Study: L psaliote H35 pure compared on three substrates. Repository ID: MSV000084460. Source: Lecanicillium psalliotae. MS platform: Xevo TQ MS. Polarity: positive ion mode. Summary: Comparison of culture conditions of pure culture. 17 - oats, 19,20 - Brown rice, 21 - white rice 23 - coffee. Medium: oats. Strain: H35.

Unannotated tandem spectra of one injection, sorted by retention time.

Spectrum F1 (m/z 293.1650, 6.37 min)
**+++, 20-50%** 163.1097 252.2309 95.0518 177.1671
**++++, above 50% of base peak** 277.2155 165.1275 204.1827 293.1678 256.2660 275.2021

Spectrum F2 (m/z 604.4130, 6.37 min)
**+, below 5%** 109.0961
**++, 5-20%** 87.0449 121.0661 207.1025 219.1365 178.1291 439.4044 587.4020
**+++, 20-50%** 263.1618
**++++, above 50% of base peak** 177.1273

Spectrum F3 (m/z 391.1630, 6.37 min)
**+++, 20-50%** 337.1893 213.0403 297.1066 309.2164 237.1616 197.1445 320.1594 284.2182 351.2203
**++++, above 50% of base peak** 353.1619

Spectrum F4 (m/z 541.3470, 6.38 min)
**+++, 20-50%** 109.1018 223.0090
**++++, above 50% of base peak** 343.1565 340.3198 177.1196 483.2642 527.1292 340.3337 184.9992 385.1519

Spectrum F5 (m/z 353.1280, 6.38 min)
**++++, above 50% of base peak** 255.0474 313.1389 255.8721 131.0028 109.1001 134.1024 208.9930 173.1346 243.2080 147.1154

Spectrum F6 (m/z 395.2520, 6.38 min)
**+++, 20-50%** 135.1188 119.0848 109.1029
**++++, above 50% of base peak** 279.2342 355.1646 353.1639 127.0803 147.1211 243.2093 261.2248

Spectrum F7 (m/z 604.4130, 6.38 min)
**++, 5-20%** 207.0999 409.3460 178.1288 604.4161 589.4183 547.3327
**+++, 20-50%** 263.1625 87.0449 121.0645
**++++, above 50% of base peak** 177.1268

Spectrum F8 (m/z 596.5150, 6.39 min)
**+, below 5%** 340.3246 200.1659 398.3916 222.1386 441.2785
**++, 5-20%** 517.2058 397.3741 397.3954 339.3261
**++++, above 50% of base peak** 396.3832

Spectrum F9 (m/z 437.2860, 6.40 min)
**++, 5-20%** 356.1802 172.9965 170.9965 158.9949 285.0968 199.0253 156.9842
**+++, 20-50%** 357.1712
**++++, above 50% of base peak** 437.2924 355.1774

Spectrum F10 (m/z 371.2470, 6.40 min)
**+++, 20-50%** 185.0970 353.2550 328.2738 229.1280 109.1004 279.2307 332.1495 345.2870
**++++, above 50% of base peak** 355.0833 341.1724

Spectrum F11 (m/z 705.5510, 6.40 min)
**++, 5-20%** 354.2511 351.2025 688.5626 703.4804 478.2776 353.2300
**+++, 20-50%** 368.3532 355.2274 614.4324
**++++, above 50% of base peak** 409.2552

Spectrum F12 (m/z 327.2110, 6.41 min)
**+++, 20-50%** 149.1308 243.2148 110.1093 159.1185 173.1317 215.8889
**++++, above 50% of base peak** 308.2874 309.2671 265.2439 308.2047

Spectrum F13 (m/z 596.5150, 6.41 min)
**++, 5-20%** 200.1580 409.2826 339.3191 324.2940 312.1938 281.1646 397.3853 299.1101 563.3077
**++++, above 50% of base peak** 396.3812

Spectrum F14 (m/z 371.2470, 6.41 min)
**++, 5-20%** 345.2945 331.3125 282.2766 310.1251
**+++, 20-50%** 341.1826 322.1394 312.1593 342.1862 191.0372
**++++, above 50% of base peak** 330.2953

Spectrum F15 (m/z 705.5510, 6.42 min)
**+++, 20-50%** 409.2545 618.4675 659.3216 254.1115 703.4829 198.0449 535.2077
**++++, above 50% of base peak** 547.4171 537.2109 593.3735

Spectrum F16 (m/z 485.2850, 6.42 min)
**+, below 5%** 324.1134 396.1198 411.2205 471.3319 425.2989 370.2505
**++, 5-20%** 297.2220 467.2870 471.3106
**++++, above 50% of base peak** 485.2877

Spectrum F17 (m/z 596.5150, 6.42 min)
**++, 5-20%** 577.4086 281.2260 184.1716 539.4468 263.0579 340.3318 522.4403
**+++, 20-50%** 521.4302 200.1679
**++++, above 50% of base peak** 396.3851

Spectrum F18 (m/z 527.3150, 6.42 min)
**+++, 20-50%** 509.5555 269.1482 443.1648
**++++, above 50% of base peak** 468.2758 467.2984 467.2728 483.3012 449.2761 437.3482 509.3259

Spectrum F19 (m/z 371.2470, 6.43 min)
**+++, 20-50%** 330.1579 341.1834 341.1985 314.1938 333.1469 215.0956 342.1783 133.1026 156.1115
**++++, above 50% of base peak** 330.2966

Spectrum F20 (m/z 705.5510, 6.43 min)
**+++, 20-50%** 703.4855 535.3328 595.3903 689.4622 595.5583 544.1815 353.2246 187.0425 647.3698
**++++, above 50% of base peak** 409.2525

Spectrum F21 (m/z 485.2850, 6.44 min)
**+, below 5%** 410.3026 401.1968 345.0190 246.0967
**++, 5-20%** 211.0898 447.2876 444.1074 445.2455 444.2078
**++++, above 50% of base peak** 485.2888

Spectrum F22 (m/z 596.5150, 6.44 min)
**+++, 20-50%** 170.1549 280.2371
**++++, above 50% of base peak** 300.0203 396.3761 596.5106 513.1932 161.1353 396.3966 440.1610 200.1638

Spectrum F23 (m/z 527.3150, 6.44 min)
**+, below 5%** 469.2666 487.2655 449.2545
**++, 5-20%** 395.2807 483.3012 509.2931 484.3184
**+++, 20-50%** 136.0619 468.2796
**++++, above 50% of base peak** 467.2756

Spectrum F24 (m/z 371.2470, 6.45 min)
**+++, 20-50%** 204.1671
**++++, above 50% of base peak** 165.0019 225.7428 267.0016 145.1123 239.0342 333.1444 353.2968 143.0903 355.0787

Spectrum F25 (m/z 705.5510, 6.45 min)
**+++, 20-50%** 303.2027 409.1898
**++++, above 50% of base peak** 453.7637 136.9895 197.0759 626.5343 351.2366 380.2052 315.1063 703.4899

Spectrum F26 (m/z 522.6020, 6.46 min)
**+, below 5%** 481.3321 184.0742 481.3057 483.3031 493.3123 482.3289 504.3543 124.9999 135.0787
**++++, above 50% of base peak** 522.5983

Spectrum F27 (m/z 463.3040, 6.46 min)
**+, below 5%** 337.2591 154.0892 409.1976 449.2568 444.2881 458.1009 423.2166 338.2357 137.0977
**++++, above 50% of base peak** 463.3055

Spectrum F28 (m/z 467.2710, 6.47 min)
**+, below 5%** 230.2500
**++, 5-20%** 227.1002 449.2738 429.2567 374.2576 427.2258 315.1501 203.1072 426.2249
**++++, above 50% of base peak** 467.2720

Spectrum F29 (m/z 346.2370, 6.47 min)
**+++, 20-50%** 264.2343 153.0851
**++++, above 50% of base peak** 330.2225 331.2470 330.2382 293.1569 238.1089 309.1447 293.0972 263.2019

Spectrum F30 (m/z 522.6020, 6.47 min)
**+, below 5%** 184.0733 482.3312 465.2647 493.3006 371.1714 505.3045 336.9983 373.1563
**++, 5-20%** 481.3274
**++++, above 50% of base peak** 522.5974

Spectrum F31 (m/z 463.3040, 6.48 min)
**+, below 5%** 426.2199 349.2307 423.0533 400.0747 421.0842 154.0860
**++, 5-20%** 423.2097 271.2084
**+++, 20-50%** 425.2144
**++++, above 50% of base peak** 463.3004

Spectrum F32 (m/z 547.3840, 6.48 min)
**+, below 5%** 289.1831 91.0543 105.0722 507.3318 117.0694
**++, 5-20%** 120.0899 133.0667 490.2421 349.0732
**++++, above 50% of base peak** 119.0857

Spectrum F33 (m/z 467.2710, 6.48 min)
**++, 5-20%** 429.2589 449.2726 425.3037 317.1582 424.3044 328.3217
**+++, 20-50%** 426.2208 365.1984
**++++, above 50% of base peak** 425.2182 467.2738

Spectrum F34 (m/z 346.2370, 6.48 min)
**++++, above 50% of base peak** 159.1157 291.2028 293.1653 247.1780 257.1967 313.1557 174.1300 304.2064 319.2462 305.1268

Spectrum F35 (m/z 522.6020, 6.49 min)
**+, below 5%** 482.3313 465.2670 483.3200 86.1034 184.0767 355.1378 83.0886 500.1043
**++, 5-20%** 481.3241
**++++, above 50% of base peak** 522.5973

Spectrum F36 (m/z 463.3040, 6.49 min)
**+, below 5%** 446.3195 133.0994 426.2557 419.2833 446.3642
**++, 5-20%** 365.1896 426.2101 240.2294
**++++, above 50% of base peak** 463.3047 425.2131

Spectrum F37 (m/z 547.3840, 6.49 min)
**++, 5-20%** 133.0657 135.1180 120.0866 508.2698 270.0685 91.0584
**+++, 20-50%** 299.1854 507.2941 291.0926
**++++, above 50% of base peak** 119.0862

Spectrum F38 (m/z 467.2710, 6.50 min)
**++, 5-20%** 427.2333 453.2962 375.1273 427.2160 449.2636
**+++, 20-50%** 426.2191 434.2589 429.2495
**++++, above 50% of base peak** 467.2759 425.2164

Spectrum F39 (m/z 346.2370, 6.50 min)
**+++, 20-50%** 329.0974 175.1153 304.2562 331.2794 187.1530 288.1802 136.9931 322.3291
**++++, above 50% of base peak** 346.2389 197.1159

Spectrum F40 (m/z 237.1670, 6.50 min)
**+++, 20-50%** 95.0909 83.0839 154.0858 213.9476 111.0048 197.9290 85.1027
**++++, above 50% of base peak** 219.2156 195.9310 237.1644

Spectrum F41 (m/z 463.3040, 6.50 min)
**+, below 5%** 217.1206 352.2514 449.3087 262.2632
**++, 5-20%** 365.1924 351.2496 348.2563 446.3185
**+++, 20-50%** 425.2126
**++++, above 50% of base peak** 463.3070

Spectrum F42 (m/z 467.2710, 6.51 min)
**++, 5-20%** 287.2464
**+++, 20-50%** 429.2400 352.2572 430.2463 141.0843 425.3030 81.0748 427.2204 425.2077
**++++, above 50% of base peak** 467.2672

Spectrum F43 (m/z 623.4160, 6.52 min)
**++, 5-20%** 452.2885 452.2680 551.3859 165.0903 331.1789 243.1578 422.3202 397.2706
**+++, 20-50%** 405.2298
**++++, above 50% of base peak** 451.2691

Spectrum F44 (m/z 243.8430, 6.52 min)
**+, below 5%** 173.1301 161.1364 147.1196 116.1024 190.1712 178.1202
**++, 5-20%** 133.0987 225.1239 102.0892
**++++, above 50% of base peak** 242.2480

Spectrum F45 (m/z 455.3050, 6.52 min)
**++, 5-20%** 407.2578 425.2716 299.2358 95.0887 203.1811 437.3084 408.2634 167.0745
**+++, 20-50%** 440.2854
**++++, above 50% of base peak** 439.2814

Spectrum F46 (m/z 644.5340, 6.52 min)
**++, 5-20%** 627.4225
**+++, 20-50%** 367.2093 349.1907 133.0879 626.4116 351.2108 335.2186
**++++, above 50% of base peak** 504.2891 520.2875 628.4193

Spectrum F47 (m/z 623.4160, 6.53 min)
**++, 5-20%** 405.2220 333.1247 421.3058
**+++, 20-50%** 422.3102 399.1253 422.3340 396.3655 211.1046 105.0352
**++++, above 50% of base peak** 451.2633

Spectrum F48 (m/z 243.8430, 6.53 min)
**+, below 5%** 119.0815 105.0706 145.1442 190.1701 161.1339
**++, 5-20%** 175.1465 133.1048 131.0847 145.1011
**++++, above 50% of base peak** 242.2477

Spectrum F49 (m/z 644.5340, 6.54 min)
**++, 5-20%** 629.4351
**+++, 20-50%** 521.2822 629.4073 349.1882 627.4229 505.2922 330.1637
**++++, above 50% of base peak** 504.2875 628.4166 520.2794

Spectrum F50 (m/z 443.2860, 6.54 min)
**+++, 20-50%** 215.1408 328.2016 140.1215 315.2144 425.3424
**++++, above 50% of base peak** 331.2606 424.3245 414.2979 335.1747 405.2057

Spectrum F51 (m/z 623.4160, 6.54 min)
**+++, 20-50%** 454.3041 513.1828 594.3284 405.2281 605.4014 165.0909
**++++, above 50% of base peak** 269.1476 609.4106 621.3868 585.4529

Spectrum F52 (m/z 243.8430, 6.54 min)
**+, below 5%** 206.1701
**++, 5-20%** 173.1318 102.0910 147.1189 105.0737 161.1327 187.1466 119.0847 133.1000
**++++, above 50% of base peak** 242.2473

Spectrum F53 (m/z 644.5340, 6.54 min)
**+++, 20-50%** 363.1547 629.4136
**++++, above 50% of base peak** 520.2841 333.1998 367.2049 504.2908 349.2001 335.2250 628.4760 490.3126

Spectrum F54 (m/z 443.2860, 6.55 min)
**+++, 20-50%** 302.1887
**++++, above 50% of base peak** 414.2929 424.3272 331.2640 335.1826 314.2315 427.3460 427.2854 415.2983 425.3408

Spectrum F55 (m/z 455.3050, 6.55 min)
**+++, 20-50%** 177.0899 257.2273 299.2350 119.0860 205.1225 189.1608 135.1182
**++++, above 50% of base peak** 203.1788 437.3063 161.1342

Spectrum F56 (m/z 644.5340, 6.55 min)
**+++, 20-50%** 368.2163 351.2585 133.0890 153.1256 627.4467 459.2786 151.0725 227.1199 615.3375
**++++, above 50% of base peak** 367.2046

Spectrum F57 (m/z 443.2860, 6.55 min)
**+++, 20-50%** 406.3217 387.1867 331.2582 165.0891
**++++, above 50% of base peak** 424.3282 391.2365 414.2978 400.2848 415.2802 217.2289

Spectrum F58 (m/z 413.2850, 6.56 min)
**++++, above 50% of base peak** 153.0565 135.1218 373.2276 163.1483 377.2792 149.1319 107.0864 153.0751 395.2874 343.2231

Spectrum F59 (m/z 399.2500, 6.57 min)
**++++, above 50% of base peak** 173.1311 149.1294 343.1606 357.1744 361.1788 339.2339 344.1718 139.0832 382.2626 282.2420

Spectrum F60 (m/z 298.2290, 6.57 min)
**+++, 20-50%** 136.0663 281.2568 256.1666 150.9832 192.1827 217.8932
**++++, above 50% of base peak** 215.8952 280.2617 172.1206 257.2570

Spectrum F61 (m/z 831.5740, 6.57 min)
**+++, 20-50%** 669.4135
**++++, above 50% of base peak** 575.2269 659.3768

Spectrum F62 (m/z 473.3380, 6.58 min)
**+, below 5%** 262.1309 261.1185 455.3156 263.1240 142.0832
**++++, above 50% of base peak** 473.3424

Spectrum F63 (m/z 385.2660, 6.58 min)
**+, below 5%** 133.0813 345.2346
**++, 5-20%** 332.1489 276.0851
**++++, above 50% of base peak** 331.1467 275.0844

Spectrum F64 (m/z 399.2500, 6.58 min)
**+++, 20-50%** 282.2278 361.2270 219.1779
**++++, above 50% of base peak** 361.1718 329.1503 107.0852 383.2911 331.1815 359.2597 72.0815

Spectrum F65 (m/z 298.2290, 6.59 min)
**+++, 20-50%** 149.1326
**++++, above 50% of base peak** 243.2098 215.8849 188.1499 181.0954 217.8813 279.1693 124.1103 174.1398 241.1117

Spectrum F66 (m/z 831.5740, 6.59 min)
**+++, 20-50%** 669.4207 576.2506
**++++, above 50% of base peak** 575.2299 831.5767 576.2122 659.3681

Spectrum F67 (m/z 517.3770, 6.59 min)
**+, below 5%** 479.3441 477.2637 476.4075 290.2201 479.2620 407.2339 477.3210 149.1373
**++, 5-20%** 479.3104
**++++, above 50% of base peak** 517.3728

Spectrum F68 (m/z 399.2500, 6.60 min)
**++, 5-20%** 208.1894 161.1449
**+++, 20-50%** 282.2452 220.0796 229.1919 283.2673 358.1987 126.9869
**++++, above 50% of base peak** 361.2252 291.1841

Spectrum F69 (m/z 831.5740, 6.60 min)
**++, 5-20%** 659.3479 381.2284 673.4466 813.5742
**+++, 20-50%** 184.0745 673.6478 670.4135 91.0512 667.4394
**++++, above 50% of base peak** 575.2305

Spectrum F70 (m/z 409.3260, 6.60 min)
**+++, 20-50%** 250.1348 237.0918
**++++, above 50% of base peak** 409.3232 265.1617 390.3180 391.3432 391.2556 328.1677 302.2630 183.1127

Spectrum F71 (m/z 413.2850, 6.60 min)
**+++, 20-50%** 219.0589 215.1842 283.2612 395.2554 395.2790 333.1568 385.3081
**++++, above 50% of base peak** 373.2233 257.0384 299.2378

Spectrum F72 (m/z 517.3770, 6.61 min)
**++, 5-20%** 503.3222 401.0600 335.0614 502.2309 476.3126 225.1119 239.1217
**++++, above 50% of base peak** 477.3289 479.3085 478.3308

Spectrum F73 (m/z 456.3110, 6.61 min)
**+++, 20-50%** 121.1007
**++++, above 50% of base peak** 415.2404 285.0913 177.0910 257.2293 439.3217 139.0766 149.1316 205.1200 231.1413

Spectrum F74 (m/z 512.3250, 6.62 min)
**+, below 5%** 493.3033 381.2508 494.3040
**++++, above 50% of base peak** 512.3218

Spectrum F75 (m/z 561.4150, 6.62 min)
**+++, 20-50%** 543.5609
**++++, above 50% of base peak** 522.5856 441.8075 109.1003 545.3125 377.2789 388.2169 313.1498

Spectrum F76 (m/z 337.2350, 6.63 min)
**+++, 20-50%** 277.2196 172.9898 176.1549 147.1141 283.1807 215.8877 319.2423 226.0277
**++++, above 50% of base peak** 294.2421 165.0924

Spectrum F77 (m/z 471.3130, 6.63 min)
**+++, 20-50%** 453.2774 203.1796 455.3088 411.2841 203.1042 431.2252 289.2533 237.1114
**++++, above 50% of base peak** 165.0906 261.1278

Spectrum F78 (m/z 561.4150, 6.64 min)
**+++, 20-50%** 81.0731 222.1501
**++++, above 50% of base peak** 522.5891 461.2997 204.1362 474.3148 523.3320 115.0564 559.5269 500.3818

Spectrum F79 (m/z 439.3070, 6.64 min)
**+++, 20-50%** 203.1072 365.2466 315.1948 95.0867 243.1386 229.1207 283.1704
**++++, above 50% of base peak** 421.3097 165.0912 205.1211

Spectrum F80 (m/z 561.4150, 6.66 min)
**+++, 20-50%** 491.3175 407.1283 522.5804 421.0993
**++++, above 50% of base peak** 360.2715 522.6036 523.3395 521.3229 364.1485 394.2051

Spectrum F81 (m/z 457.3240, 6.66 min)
**+++, 20-50%** 229.1175
**++++, above 50% of base peak** 389.1378 415.2351 165.0907 439.3199 177.0891 149.1338 163.1465 397.3232 386.0768

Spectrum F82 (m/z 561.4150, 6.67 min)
**++, 5-20%** 277.2157 284.2870 210.1887 235.1537
**+++, 20-50%** 523.6022 522.3209 523.3264 521.2805 474.2989
**++++, above 50% of base peak** 521.3250

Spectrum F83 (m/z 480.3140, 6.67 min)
**+, below 5%** 421.3150 461.3015 462.3138 462.2909
**++++, above 50% of base peak** 480.3154

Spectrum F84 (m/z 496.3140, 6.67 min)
**+, below 5%** 480.3118 477.2990 409.2616 467.2952 395.2253 142.1286 408.2635 478.2962
**+++, 20-50%** 479.3125
**++++, above 50% of base peak** 496.3117

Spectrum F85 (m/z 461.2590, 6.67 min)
**++, 5-20%** 187.0328 420.1690 419.3101 421.2676 421.2974 399.3244
**+++, 20-50%** 445.2697 423.1245 446.2749
**++++, above 50% of base peak** 299.2339

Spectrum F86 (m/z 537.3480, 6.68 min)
**+++, 20-50%** 497.3647 282.2822 171.1554 265.1944 480.4550 496.3208 510.4766
**++++, above 50% of base peak** 495.3027 497.3070 495.3421

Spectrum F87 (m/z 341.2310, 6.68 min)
**++++, above 50% of base peak** 283.2722 302.0724 151.1149 188.1515 313.0225 232.1866 300.2879 58.0640 173.0794 307.2414

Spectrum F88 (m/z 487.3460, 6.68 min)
**+, below 5%** 337.2343 449.3071 338.2404 471.3465 361.2076 446.2670 445.2651 469.2388 397.3203
**++++, above 50% of base peak** 487.3510

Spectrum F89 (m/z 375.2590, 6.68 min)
**+++, 20-50%** 319.1378 205.0517 283.2628 108.0429
**++++, above 50% of base peak** 375.2591 265.1595 321.2313 163.1128 121.1028 357.2954

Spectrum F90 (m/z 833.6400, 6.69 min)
**++, 5-20%** 833.6277
**+++, 20-50%** 538.3091
**++++, above 50% of base peak** 537.3022

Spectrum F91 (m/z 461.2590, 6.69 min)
**+, below 5%** 375.2343 187.0322 446.2755 423.2008 300.2354 445.2613
**++, 5-20%** 223.2228 445.2920
**+++, 20-50%** 299.2354
**++++, above 50% of base peak** 461.2643

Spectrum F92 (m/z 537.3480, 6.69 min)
**+++, 20-50%** 499.3240 496.3534 81.0721 496.2664 496.3179 299.3069
**++++, above 50% of base peak** 442.3577 489.2281 495.3055 497.3231

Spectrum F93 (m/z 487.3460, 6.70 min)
**+++, 20-50%** 397.3109
**++++, above 50% of base peak** 430.2074 389.2910 449.3035 471.3405 345.1932 445.2797 429.2849 211.1003 425.3410

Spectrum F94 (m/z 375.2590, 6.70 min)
**+++, 20-50%** 361.2016 215.1393 375.2643 333.2936 224.1811 237.1311
**++++, above 50% of base peak** 335.1480 91.0618 293.1678 289.1375

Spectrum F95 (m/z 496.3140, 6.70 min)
**+, below 5%** 233.0802 479.3332 426.2895 479.3087 169.1228 147.1207 480.3086 455.3130 438.2995
**++++, above 50% of base peak** 496.3112

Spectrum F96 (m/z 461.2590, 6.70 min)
**++, 5-20%** 300.2433 280.0594 319.2368 135.1153 188.0365 445.2562 443.3423 207.1339
**+++, 20-50%** 273.1807
**++++, above 50% of base peak** 299.2372

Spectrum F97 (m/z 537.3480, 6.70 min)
**++, 5-20%** 109.0993
**+++, 20-50%** 495.2880 499.3404 496.3436 335.2262 497.2645 278.2327 170.1574
**++++, above 50% of base peak** 495.3097 495.3398

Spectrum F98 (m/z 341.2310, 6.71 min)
**++, 5-20%** 260.2334 215.1026 81.0690 167.0686 303.0834 79.0576 124.1177
**+++, 20-50%** 302.0792 221.0563
**++++, above 50% of base peak** 301.0777

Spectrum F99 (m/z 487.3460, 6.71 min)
**+++, 20-50%** 471.3311 445.2850 457.2886 145.1049 194.0353 397.3183 189.0901
**++++, above 50% of base peak** 449.3020 211.0967 471.3524

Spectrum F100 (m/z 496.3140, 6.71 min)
**+, below 5%** 477.2946 425.2638 479.3060 286.2305 233.0829
**++++, above 50% of base peak** 496.3127

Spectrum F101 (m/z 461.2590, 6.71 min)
**++, 5-20%** 402.3059 394.1841 419.2225 423.2144 424.2135 307.0673
**+++, 20-50%** 420.2156 187.0366 427.3159
**++++, above 50% of base peak** 299.2321

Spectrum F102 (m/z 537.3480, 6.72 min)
**++, 5-20%** 497.3278 495.2830 453.7821 274.8024 363.7897 497.3533
**+++, 20-50%** 496.3546 496.2938 499.3203
**++++, above 50% of base peak** 495.3368

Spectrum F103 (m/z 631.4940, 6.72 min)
**++, 5-20%** 354.2339 335.2163 337.2188 613.4852 614.4505 338.2332
**+++, 20-50%** 613.4422 337.2332
**++++, above 50% of base peak** 353.2271

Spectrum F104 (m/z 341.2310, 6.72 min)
**++, 5-20%** 217.1483 298.2629 303.2473 157.1101 302.2632 302.0842 173.1365 155.1237 300.2866
**++++, above 50% of base peak** 301.0722

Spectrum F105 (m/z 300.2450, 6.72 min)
**+++, 20-50%** 166.1015 282.2917 285.2164 284.1423 175.1568 275.2044 201.1267 145.1154
**++++, above 50% of base peak** 263.2379 225.1268

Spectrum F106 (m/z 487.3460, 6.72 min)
**+++, 20-50%** 203.2242 449.2657 445.2910 397.3076 451.5273
**++++, above 50% of base peak** 449.3068 457.2873 211.0926 447.3082 440.3431

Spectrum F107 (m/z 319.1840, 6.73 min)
**++, 5-20%** 153.0862 231.0900 280.2824
**+++, 20-50%** 279.1033 303.1859 281.0403 149.1279
**++++, above 50% of base peak** 280.2619 281.2650 303.1425

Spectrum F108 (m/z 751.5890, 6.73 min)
**++, 5-20%** 551.3538
**+++, 20-50%** 646.3904 670.5480 281.2035 476.2645 519.3724 593.3392 563.3515
**++++, above 50% of base peak** 433.2256 749.5135

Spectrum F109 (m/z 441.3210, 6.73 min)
**++, 5-20%** 381.2635 357.2351
**+++, 20-50%** 315.2374 109.1038 255.1762 424.3297 275.1657 401.2223 423.3346
**++++, above 50% of base peak** 301.1823

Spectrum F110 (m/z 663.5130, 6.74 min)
**+++, 20-50%** 552.3631 133.0982 397.2598 351.2529 551.3308 348.1481
**++++, above 50% of base peak** 184.0733 647.4261 349.2398

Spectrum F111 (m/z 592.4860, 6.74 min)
**+++, 20-50%** 575.3415 210.1865 507.2375
**++++, above 50% of base peak** 534.7916 435.2479 184.1686 551.3288 381.7215 511.3243 311.0980

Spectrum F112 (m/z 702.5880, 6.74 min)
**+++, 20-50%** 351.2180 503.3063 355.0715 435.0722 391.2504 672.4394
**++++, above 50% of base peak** 133.0836 89.0615 117.0955 327.2089

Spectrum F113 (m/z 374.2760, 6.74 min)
**+++, 20-50%** 116.0731 197.1304 356.0718 357.2912 317.2542
**++++, above 50% of base peak** 332.3186 316.1778 333.3100 267.9991 368.8376

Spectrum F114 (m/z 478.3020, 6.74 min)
**++, 5-20%** 315.2289 353.2980 439.3133 443.2404 462.3087 432.3039 202.1012 440.3364 463.3245
**++++, above 50% of base peak** 478.3052

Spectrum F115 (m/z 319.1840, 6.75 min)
**+++, 20-50%** 230.1599 267.2655 282.2271 281.1649 257.1499 307.1651 277.1644 280.2480
**++++, above 50% of base peak** 281.0531 280.2639

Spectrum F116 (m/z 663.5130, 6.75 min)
**++++, above 50% of base peak** 335.2212 184.0731 336.2185 551.3337 351.2502

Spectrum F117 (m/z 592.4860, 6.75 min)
**+++, 20-50%** 567.5142 317.1841 274.1211 414.2384 159.1129 391.2989
**++++, above 50% of base peak** 465.2032 553.2708 285.2327 577.4529

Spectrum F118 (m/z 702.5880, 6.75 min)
**+++, 20-50%** 282.0543 654.6344 349.1827 177.1130 224.1441 504.3134 223.0617 348.2851
**++++, above 50% of base peak** 133.0896 503.2990
